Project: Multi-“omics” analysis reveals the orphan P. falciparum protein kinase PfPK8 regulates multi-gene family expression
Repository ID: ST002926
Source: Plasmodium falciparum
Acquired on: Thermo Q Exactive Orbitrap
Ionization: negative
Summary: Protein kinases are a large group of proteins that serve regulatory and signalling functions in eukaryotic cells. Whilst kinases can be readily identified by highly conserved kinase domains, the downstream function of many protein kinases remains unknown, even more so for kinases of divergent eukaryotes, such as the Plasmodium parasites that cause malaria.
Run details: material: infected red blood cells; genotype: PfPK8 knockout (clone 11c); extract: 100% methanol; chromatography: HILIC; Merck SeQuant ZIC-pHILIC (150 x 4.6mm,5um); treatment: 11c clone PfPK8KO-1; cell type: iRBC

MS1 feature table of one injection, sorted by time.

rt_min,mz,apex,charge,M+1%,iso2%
0.23,112.996,1.2e5,-,-,-
0.30,112.993,2.7e5,-,-,-
0.43,112.975,1.7e5,-,-,-
0.55,112.994,2.4e5,-,-,-
0.62,100.986,3.1e5,-,-,-
0.66,112.996,1.5e5,-,-,-
0.86,112.977,2.7e5,-,-,-
0.93,113.989,2.5e5,-,-,-
1.11,112.994,2.9e5,-,-,-
1.18,113.000,7.3e4,-,-,-
1.29,112.977,2.3e5,-,-,-
1.29,112.997,1.7e5,-,-,-
1.41,112.994,2.9e5,-,-,-
1.41,112.979,1.9e5,-,-,-
1.43,100.986,3.0e5,-,-,-
1.43,112.972,6.7e4,-,-,-
1.69,112.977,2.4e5,-,-,-
1.79,112.994,2.9e5,-,-,-
1.82,112.999,5.5e4,-,-,-
1.85,100.986,2.8e5,-,-,-
2.02,112.996,1.4e5,-,-,-
2.08,112.994,2.5e5,-,-,-
2.08,112.975,1.9e5,-,-,-
2.10,112.979,2.0e5,-,-,-
2.19,112.996,1.8e5,-,-,-
2.21,112.978,3.0e5,-,-,-
2.21,113.989,2.7e5,-,-,-
2.29,112.975,1.3e5,-,-,-
2.33,112.993,2.6e5,-,-,-
2.33,112.973,6.3e4,-,-,-
2.38,111.020,2.8e5,-,-,-
2.51,100.986,3.1e5,-,-,-
2.60,112.999,7.0e4,-,-,-
2.64,112.996,1.6e5,-,-,-
2.64,227.178,5.9e4,-,-,-
2.79,112.992,2.0e5,-,-,-
2.82,112.997,1.2e5,-,-,-
2.84,112.972,7.0e4,-,-,-
2.89,101.061,2.0e5,-,-,-
3.12,100.986,2.9e5,-,-,-
3.20,112.979,2.1e5,-,-,-
3.22,112.972,6.5e4,-,-,-
3.26,137.941,7.6e4,-,-,-
3.32,112.994,2.4e5,-,-,-
3.38,135.945,1.9e5,-,-,-
3.38,94.980,1.3e5,-,-,-
3.43,112.972,6.1e4,-,-,-
3.45,112.974,1.4e5,-,-,-
3.49,1007.730,1.3e5,1,68,-
3.49,1035.763,9.7e4,1,53,-
3.49,1033.747,8.4e4,1,55,-
3.49,113.000,6.5e4,-,-,-
3.49,1013.774,6.1e4,1,33,-
3.49,981.715,5.9e4,1,73,-
3.51,983.733,1.1e5,1,65,-
3.51,1037.778,9.2e4,1,38,-
3.54,85.950,4.4e5,-,-,-
3.54,88.617,6.5e4,-,-,-
3.56,86.285,8.7e4,-,-,-
3.57,88.504,7.0e4,-,-,-
3.60,86.062,4.9e5,-,-,-
3.60,819.519,4.9e5,1,51,-
3.60,791.486,3.7e5,1,43,-
3.60,85.614,2.1e5,-,-,-
3.60,817.503,1.6e5,1,61,-
3.60,751.529,1.5e5,-,-,-
3.60,85.278,1.4e5,-,-,-
3.60,88.617,1.2e5,-,-,-
3.62,85.503,4.7e5,-,-,-
3.62,88.393,2.3e5,-,-,-
3.62,85.724,2.1e5,-,-,-
3.62,112.979,1.9e5,-,-,-
3.62,85.500,1.5e5,-,-,-
3.62,88.505,1.3e5,-,-,-
3.62,474.759,1.1e5,-,-,-
3.62,88.390,6.2e4,-,-,-
3.62,91.284,5.5e4,-,-,-
3.64,85.838,3.5e5,-,-,-
3.64,755.488,2.2e5,-,-,-
3.64,471.288,1.7e5,2,41,-
3.65,459.289,4.3e5,-,-,-
3.65,85.948,3.1e5,-,-,-
3.65,458.784,1.2e5,-,-,-
3.67,717.472,2.6e5,1,47,-
3.67,741.470,2.6e5,1,63,-
3.67,92.726,7.5e4,-,-,-
3.67,472.296,7.4e4,-,-,-
3.68,112.994,2.8e5,-,-,-
3.68,773.682,2.3e5,-,-,-
3.68,463.265,1.9e5,-,-,-
3.70,800.550,3.8e5,1,42,-
3.70,765.472,3.6e5,1,48,-
3.70,731.488,3.2e5,-,-,-
3.70,458.282,2.6e5,-,-,-
3.70,474.257,2.2e5,-,-,-
3.70,473.283,1.5e5,-,-,-
3.70,86.059,1.5e5,-,-,-
3.70,90.171,1.4e5,-,-,-
3.70,462.256,1.4e5,-,-,-
3.70,729.473,8.6e4,-,-,-
